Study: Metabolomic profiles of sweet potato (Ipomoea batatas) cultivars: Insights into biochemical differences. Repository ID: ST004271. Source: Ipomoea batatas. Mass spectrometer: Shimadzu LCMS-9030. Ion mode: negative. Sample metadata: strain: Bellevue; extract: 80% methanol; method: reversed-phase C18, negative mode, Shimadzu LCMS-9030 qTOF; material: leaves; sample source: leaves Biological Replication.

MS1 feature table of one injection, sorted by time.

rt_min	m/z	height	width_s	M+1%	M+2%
4.26	409.3928	1.8e3	2	-	-
4.26	599.2059	1.1e3	8	-	-
4.27	381.0127	2.8e3	5	-	-
4.27	942.1867	2.1e3	5	61	-
4.27	895.2724	1.7e3	7	-	-
4.27	589.1255	1.3e3	4	45	-
4.27	329.1930	9.4e2	4	-	-
4.27	407.1615	2.1e3	2	-	-
4.27	811.0270	1.9e3	4	-	-
4.28	411.4662	1.2e3	7	-	-
4.28	411.6158	1.1e3	2	-	-
4.28	579.1726	9.9e2	3	-	-
4.28	259.0134	9.5e2	5	-	-
4.28	725.0842	2.0e3	4	-	-
4.28	410.6134	1.7e3	7	-	-
4.28	345.0137	4.1e3	3	-	-
4.28	410.8333	1.7e3	7	-	-
4.28	411.6890	1.7e3	6	-	-
4.28	841.1840	1.5e3	1	-	-
4.28	897.1930	1.2e3	5	-	-
4.28	408.7773	1.2e3	2	-	-
4.28	412.1049	1.2e3	6	52	-
4.28	491.0879	1.1e3	4	-	-
4.29	410.5261	3.3e3	6	35	24
4.29	663.1642	3.2e3	3	-	-
4.29	410.9379	1.8e3	7	77	-
4.29	411.7850	1.6e3	7	-	-
4.29	412.2418	1.3e3	6	-	-
4.29	412.6313	1.0e3	5	54	-
4.29	563.1815	2.9e3	5	25	-
4.29	410.8105	2.4e3	6	-	-
4.29	411.2568	1.7e3	6	70	-
4.29	314.9315	1.2e3	2	-	-
4.30	410.4475	3.5e3	6	-	-
4.30	645.1548	3.3e3	3	29	-
4.30	577.1641	2.8e3	3	29	-
4.30	915.2866	2.7e3	7	29	-
4.30	410.7477	2.2e3	6	-	-
4.30	411.3307	2.1e3	7	33	-
4.30	411.3781	1.9e3	6	39	22
4.30	559.1541	1.8e3	3	-	-
4.30	575.1562	1.7e3	2	-	-
4.30	412.3132	1.0e3	5	-	-
4.30	496.1956	1.0e3	7	-	-
4.30	844.0418	2.1e3	7	-	-
4.30	412.6611	1.2e3	6	-	-
4.30	411.2123	1.0e3	6	-	-
4.30	664.1682	1.0e3	3	-	-
4.30	410.3306	4.1e3	6	-	-
4.30	410.3560	3.4e3	6	49	-
4.30	410.7159	2.5e3	7	-	-
4.30	411.2339	1.9e3	6	-	-
4.30	597.0805	1.9e3	6	-	-
4.30	654.1231	1.8e3	4	-	-
4.30	407.1398	1.7e3	2	-	-
4.30	410.9099	1.7e3	6	-	-
4.30	661.1504	1.3e3	4	-	-
4.30	410.6367	1.2e3	7	-	-
4.30	925.3287	1.0e3	7	-	-
4.30	412.5940	9.9e2	6	-	-
4.31	409.8961	3.7e3	6	92	-
4.31	411.2761	2.2e3	7	-	-
4.31	406.9594	2.1e3	3	-	-
4.31	411.3030	2.0e3	7	-	-
4.31	407.2156	1.4e3	1	76	-
4.31	488.9815	1.3e3	4	-	-
4.31	410.3997	3.7e3	6	45	26
4.31	410.3036	3.6e3	7	-	-
4.31	410.8546	2.3e3	6	83	-
4.31	990.2456	2.3e3	7	-	-
4.31	433.0457	1.9e3	5	-	-
4.31	410.6599	1.8e3	7	-	-
4.31	411.7528	1.7e3	7	-	-
4.31	951.6790	1.6e3	5	-	-
4.31	857.0119	1.4e3	7	-	-
4.31	410.9637	1.3e3	6	-	-
4.31	611.1088	1.3e3	5	-	-
4.31	499.2068	1.1e3	6	-	-
4.31	410.4713	3.7e3	6	-	-
4.31	410.4249	3.2e3	6	-	-
4.31	410.2799	2.8e3	6	82	-
4.31	411.1329	2.3e3	8	-	-
4.31	407.4818	2.0e3	1	-	-
4.31	411.4219	1.1e3	6	-	-
4.32	410.3756	3.8e3	6	50	-
4.32	410.4979	3.7e3	6	-	-
4.32	298.9357	1.8e3	2	-	-
4.32	764.1232	1.4e3	8	-	-
4.32	411.8154	1.1e3	6	-	-
4.32	411.1609	2.2e3	8	48	-
4.32	942.3182	1.6e3	4	68	-
4.32	407.2438	1.5e3	3	-	-
4.32	300.0234	1.5e3	8	-	-
4.32	511.1507	1.4e3	4	-	-
4.32	406.0681	1.0e3	2	-	-
4.33	455.1645	3.1e3	7	-	-
4.33	759.0827	2.3e3	4	42	-
4.33	921.2150	2.0e3	6	56	-
4.33	411.7208	1.8e3	6	-	-
4.33	298.9222	1.7e3	2	-	-
4.33	659.1675	1.6e3	5	-	-
4.33	411.6587	1.3e3	6	-	-
4.33	410.2053	2.2e3	6	-	-
4.33	407.5151	1.6e3	2	-	-
4.33	411.1884	1.4e3	7	-	-
4.33	991.2469	1.2e3	8	-	-
4.33	925.2870	1.0e3	3	-	-
4.33	408.9594	3.6e3	1	-	-
4.33	763.1204	3.4e3	8	-	-
4.33	945.2524	1.9e3	4	58	-
4.33	391.0564	1.1e3	3	-	-
4.33	901.3173	1.1e3	4	-	-
4.33	407.2289	1.0e3	3	-	-
4.34	941.3142	3.2e3	4	-	-
4.34	975.2670	2.0e3	4	48	-
4.34	743.2576	1.1e3	4	-	-
4.35	527.1817	1.3e3	3	-	-
4.35	900.3137	2.1e3	4	-	-
4.35	841.2180	1.5e3	3	-	-
4.35	743.2260	1.2e3	7	-	-
4.35	745.2408	4.1e3	2	41	22
4.35	478.0146	1.8e3	8	-	-
4.36	621.2569	2.0e3	7	51	-
4.36	349.0505	3.4e3	6	26	-
4.36	367.1532	1.9e3	6	-	-
4.36	531.2821	1.5e3	11	-	-
4.36	863.0210	1.1e3	5	-	-
4.36	511.1831	1.3e3	6	-	-
4.36	711.2679	1.3e3	5	-	-
4.36	479.0113	9.9e2	8	-	-
4.37	490.2815	2.4e3	6	-	-
4.37	375.2031	1.9e3	5	-	-
4.37	409.6309	1.5e3	2	-	-
4.37	478.1844	9.8e2	5	-	-
4.37	535.2196	2.8e3	8	-	-
4.38	314.9801	1.5e3	2	-	-
4.38	409.4986	1.5e3	2	-	-
4.38	330.0008	1.3e3	2	-	-
4.38	603.2764	1.2e3	1	-	-
4.38	669.2821	1.0e3	5	-	-
4.38	447.2247	1.5e3	4	-	-
4.38	565.2361	1.4e3	5	-	-
4.38	485.1987	1.1e3	5	-	-
4.38	399.1798	3.5e3	7	25	-
4.38	396.1425	9.5e2	6	-	-
4.39	477.1809	3.7e3	7	-	-
4.39	759.2905	2.4e3	5	45	-
4.39	453.2263	1.5e3	3	-	-
4.39	668.2921	1.1e3	6	-	-
4.39	483.2012	2.3e3	5	-	-
4.40	715.3002	1.3e3	4	-	-
4.40	709.3468	9.6e2	6	-	-
4.40	763.2599	9.5e2	6	-	-
4.40	369.1691	4.1e3	7	20	-
4.40	575.2647	2.8e3	6	-	-
4.40	661.2532	1.8e3	7	47	-
4.40	498.9941	1.6e3	8	-	-
4.40	594.2355	1.5e3	9	-	-
4.40	409.4060	1.4e3	2	58	-
4.40	409.5567	9.8e2	2	-	-
4.40	313.9450	1.9e3	2	-	-
4.40	409.2961	1.3e3	1	-	-
4.41	451.2111	2.2e3	6	27	-
4.41	447.1306	1.7e3	4	-	-
4.41	607.2989	1.3e3	11	-	-
4.41	620.2816	1.2e3	8	-	-
4.41	409.3417	1.2e3	2	-	-
4.41	337.1332	3.6e3	5	-	-
4.41	455.2277	1.4e3	5	-	-
4.41	939.6448	1.2e3	9	-	-
4.41	989.3136	1.1e3	3	-	-
4.41	409.8865	9.8e2	1	-	-
4.42	409.2453	1.4e3	3	-	-
4.42	959.2674	9.9e2	3	-	-
4.42	505.2288	9.5e2	6	-	-
4.42	453.2203	2.0e3	4	-	-
4.42	687.2641	1.7e3	5	-	-
4.42	469.2283	1.6e3	4	-	-
4.42	581.2784	1.2e3	2	-	-
4.42	757.2740	1.2e3	6	-	-
4.42	413.2191	9.6e2	5	-	-
4.43	481.1391	1.3e3	5	-	-
4.43	459.2241	1.1e3	6	-	-
4.43	370.1729	9.4e2	6	-	-
4.43	387.2029	1.3e3	5	-	-
4.43	989.3175	9.6e2	2	-	-
4.44	407.1389	3.6e3	5	27	-
4.44	621.2098	1.0e3	1	-	-
4.44	567.2588	2.2e3	9	41	47
4.44	457.2453	1.7e3	8	37	-
4.45	619.2781	2.8e3	9	-	-
4.45	371.1386	3.0e3	5	-	-
4.45	490.2672	1.5e3	6	-	-
4.46	293.1070	1.9e3	6	-	-
4.46	524.2807	2.1e3	4	-	-
4.46	401.0884	1.1e3	5	-	-
4.46	551.2430	9.6e2	5	-	-
4.46	543.1993	9.5e2	5	-	-
4.47	713.4761	1.1e3	6	-	-
4.47	469.1174	9.7e2	6	-	-
4.47	561.2739	1.5e3	4	-	-
4.47	494.3041	1.2e3	4	-	-
4.47	531.1154	1.0e3	15	-	-
4.47	677.1532	2.0e3	17	-	-
4.47	671.2732	1.1e3	4	-	-
4.48	433.2069	1.8e3	10	-	-
4.48	447.2523	1.6e3	10	-	-
4.48	488.1641	1.2e3	2	-	-
4.48	523.2410	9.9e2	4	-	-
4.48	917.2551	1.7e3	5	-	-
4.48	509.2380	1.3e3	7	-	-
4.48	621.2157	1.2e3	5	-	-
4.48	553.2280	3.9e3	6	-	-
4.48	583.2172	2.6e3	11	36	-
4.48	383.1390	2.4e3	6	-	-
4.48	993.4708	1.9e3	3	63	-
4.48	357.0620	1.5e3	4	-	-
4.48	487.4902	1.1e3	2	-	-
4.48	548.2360	1.0e3	9	-	-
4.49	971.4881	4.1e3	5	53	23
4.49	537.1998	1.7e3	5	-	-
4.49	567.2222	1.6e3	4	-	-
4.49	191.0560	1.5e3	11	-	-
4.49	409.1305	1.3e3	5	-	-
4.49	581.2318	1.2e3	7	-	-
4.50	491.2866	1.5e3	5	-	-
4.50	554.2308	1.3e3	6	-	-
4.50	989.4988	1.0e3	4	-	-
4.50	887.4299	4.0e3	4	-	-
4.50	593.2255	1.8e3	10	-	-
4.50	469.1705	9.9e2	6	-	-
4.50	423.2309	9.6e2	1	-	-
4.50	427.2345	2.4e3	11	36	-
4.50	969.4731	9.9e2	6	65	-
4.51	423.1639	2.4e3	2	-	-
4.51	409.1590	2.2e3	2	-	-
4.51	419.2296	1.4e3	5	-	-
4.51	499.1590	1.4e3	5	-	-
4.51	385.0932	1.1e3	4	-	-
4.51	453.2269	1.0e3	7	-	-
4.51	565.1980	1.9e3	6	-	-
4.51	803.3731	1.8e3	3	41	-
4.51	888.4327	1.8e3	4	-	-
4.51	423.2571	1.7e3	1	-	-
4.51	641.2289	1.5e3	10	40	-
4.51	909.4117	1.4e3	4	-	-
4.51	423.5510	1.8e3	4	-	-
4.52	424.1655	2.8e3	2	-	-
4.52	486.2435	2.7e3	7	-	-
4.52	666.3225	1.9e3	4	-	-
4.52	357.1928	1.3e3	5	-	-
4.52	423.9194	1.0e3	2	-	-
4.52	209.0949	1.3e3	6	-	-
4.52	327.9450	1.1e3	2	-	-
4.52	423.6828	1.9e3	2	-	-
4.52	932.2723	1.2e3	7	-	-
4.52	423.3989	1.2e3	2	-	-
4.52	488.3767	1.1e3	1	-	-
4.53	855.0541	3.0e3	6	46	20
4.53	424.2661	1.4e3	7	76	-
4.53	665.3200	4.0e3	5	-	-
4.53	328.0590	2.0e3	7	-	-
4.53	449.2765	1.7e3	5	26	-
4.53	423.4731	1.5e3	5	-	-
4.53	424.4867	1.2e3	6	66	-
4.53	424.6298	1.0e3	7	86	-
4.53	425.2161	1.0e3	4	46	-
4.54	423.6680	2.6e3	2	-	-
4.54	227.1289	1.9e3	5	-	-
4.54	423.7075	1.6e3	1	-	-
4.54	424.1927	1.5e3	5	-	-
4.54	847.2126	1.3e3	5	45	-
4.54	425.3802	9.4e2	3	49	-
4.54	313.0357	2.0e3	7	-	-
4.54	424.4646	1.4e3	6	-	-
4.54	423.7746	1.3e3	2	-	-
4.54	425.1816	1.4e3	7	-	-
4.54	424.3685	1.2e3	7	-	-
4.54	423.5945	1.1e3	3	-	-
4.55	424.4391	1.5e3	6	-	-
4.55	362.1904	1.4e3	7	-	-
4.55	424.2920	1.4e3	6	-	-
4.56	327.9829	3.6e3	3	-	-
4.56	424.5120	1.7e3	6	-	-
4.56	423.8051	1.5e3	2	-	-
4.56	344.0861	1.4e3	6	-	-
4.56	424.3171	1.1e3	6	-	-
4.56	424.5670	1.0e3	6	-	-
4.56	891.0508	9.9e2	6	-	-
4.56	423.9496	9.5e2	5	-	-
4.56	424.3940	1.2e3	5	-	-
4.56	327.9483	1.1e3	2	-	-
4.57	515.2360	9.7e2	1	-	-
4.57	931.2699	2.4e3	7	-	-
4.57	492.0307	2.3e3	8	-	-
4.57	425.1560	1.5e3	4	-	-
4.57	424.1299	1.3e3	3	-	-
4.58	423.1998	2.7e3	4	-	-
4.58	423.9112	1.3e3	2	-	-
4.58	713.3619	1.3e3	5	-	-
4.58	424.3410	1.3e3	5	-	-
4.58	424.5389	1.2e3	6	-	-
4.58	315.1275	3.0e3	5	-	-
4.58	587.3088	1.2e3	6	-	-
4.58	423.3049	1.1e3	5	-	-
4.59	423.7457	2.3e3	1	-	-
4.59	423.6397	1.6e3	6	-	-
4.59	487.4077	1.5e3	4	41	-
4.59	423.9881	1.4e3	3	-	-
4.59	423.5013	1.4e3	3	-	-
4.59	455.2289	1.6e3	5	-	-
4.59	423.3452	1.4e3	6	-	-
4.59	423.5344	1.2e3	1	-	-
4.59	423.3876	1.1e3	2	56	-
4.59	424.4148	1.1e3	8	-	-
4.59	423.4433	9.8e2	2	-	-
4.59	225.0719	2.9e3	6	-	-
4.59	589.3613	1.1e3	5	-	-
4.59	493.0288	1.1e3	8	-	-
4.60	424.1692	2.4e3	3	-	-
4.60	513.0093	2.0e3	9	-	-
4.60	423.2756	1.9e3	6	-	-
4.60	327.9928	1.0e3	2	-	-
4.60	415.1981	9.7e2	5	-	-
4.60	423.2419	1.1e3	1	-	-
4.60	488.3907	1.0e3	4	-	-
4.61	423.6557	1.3e3	6	-	-
4.61	423.6807	1.0e3	1	-	-
4.61	633.3504	9.4e2	5	-	-
4.61	487.3778	2.3e3	1	-	-
4.61	423.3632	1.3e3	1	-	-
4.62	423.2098	1.5e3	3	-	-
4.62	598.2808	1.0e3	5	-	-
4.62	480.9982	1.2e3	9	-	-
4.62	423.3424	1.2e3	2	-	-
4.62	423.4820	9.9e2	2	-	-
4.63	424.1563	1.7e3	1	-	-
4.63	635.3659	1.6e3	6	-	-
4.63	423.1640	2.7e3	5	-	-
4.63	423.4201	9.8e2	2	-	-
4.63	435.2161	3.1e3	6	28	37
4.63	515.2651	1.2e3	3	-	-
4.64	281.1376	2.5e3	6	-	-
4.64	424.1678	1.7e3	1	-	-
4.64	721.2657	1.4e3	4	59	-
4.64	423.2547	1.3e3	2	-	-
4.64	319.1225	1.1e3	7	-	-
4.64	537.2839	1.1e3	4	-	-
4.64	887.4125	1.0e3	5	-	-
4.64	888.4160	1.0e3	4	88	-
4.64	621.2169	1.0e3	6	-	-
4.64	195.1389	1.0e3	6	-	-
4.65	647.4270	1.3e3	1	-	-
4.65	343.0190	1.2e3	2	-	-
4.65	720.2647	2.5e3	4	-	-
4.65	626.1462	1.3e3	39	-	-
4.66	577.2823	1.4e3	2	-	-
4.66	354.0893	1.2e3	8	-	-
4.66	839.0596	2.5e3	4	47	-
4.66	719.2585	1.8e3	6	-	-
4.67	693.3506	1.4e3	6	-	-
4.67	665.1546	1.0e3	8	-	-
4.67	909.1584	2.3e3	7	50	32
4.67	482.9989	1.7e3	9	-	-
4.67	343.0031	1.3e3	1	-	-
4.67	298.0487	1.2e3	6	-	-
4.68	415.0113	3.7e3	8	-	-
4.68	396.0306	2.6e3	7	-	-
4.68	577.2706	1.1e3	3	-	-
4.68	603.1469	1.5e3	2	-	-
4.68	625.2568	9.6e2	6	-	-
4.69	313.0723	3.7e3	7	27	-
4.69	809.0486	2.5e3	6	43	27
4.69	393.2631	1.1e3	2	-	-
4.69	394.1683	9.8e2	4	43	-
4.69	605.2887	1.9e3	11	-	-
4.69	394.1465	1.2e3	2	-	-
4.69	450.9882	1.2e3	7	-	-
4.69	713.3617	1.3e3	5	-	-
4.70	601.2670	2.8e3	7	-	-
4.70	457.2452	1.7e3	4	-	-
4.71	646.2601	2.5e3	6	-	-
4.71	559.2566	2.1e3	5	-	-
4.71	329.2339	2.0e3	7	-	-
4.71	393.2917	1.0e3	3	-	-
4.71	603.1416	1.3e3	2	-	-
4.71	393.1219	1.1e3	4	-	-
4.71	416.0143	9.5e2	8	-	-
4.72	661.1918	1.0e3	5	-	-
4.72	579.2835	1.3e3	5	-	-
4.72	423.1519	1.1e3	2	-	-
4.73	957.2522	3.9e3	4	51	-
4.73	565.2206	3.5e3	5	-	-
4.73	603.1685	1.3e3	2	-	-
4.73	602.2707	1.1e3	6	-	-
4.73	585.1971	2.0e3	6	-	-
4.73	590.3270	9.5e2	6	-	-
4.74	312.9992	2.1e3	3	-	-
4.74	589.3241	2.2e3	7	-	-
4.74	587.2118	1.3e3	6	-	-
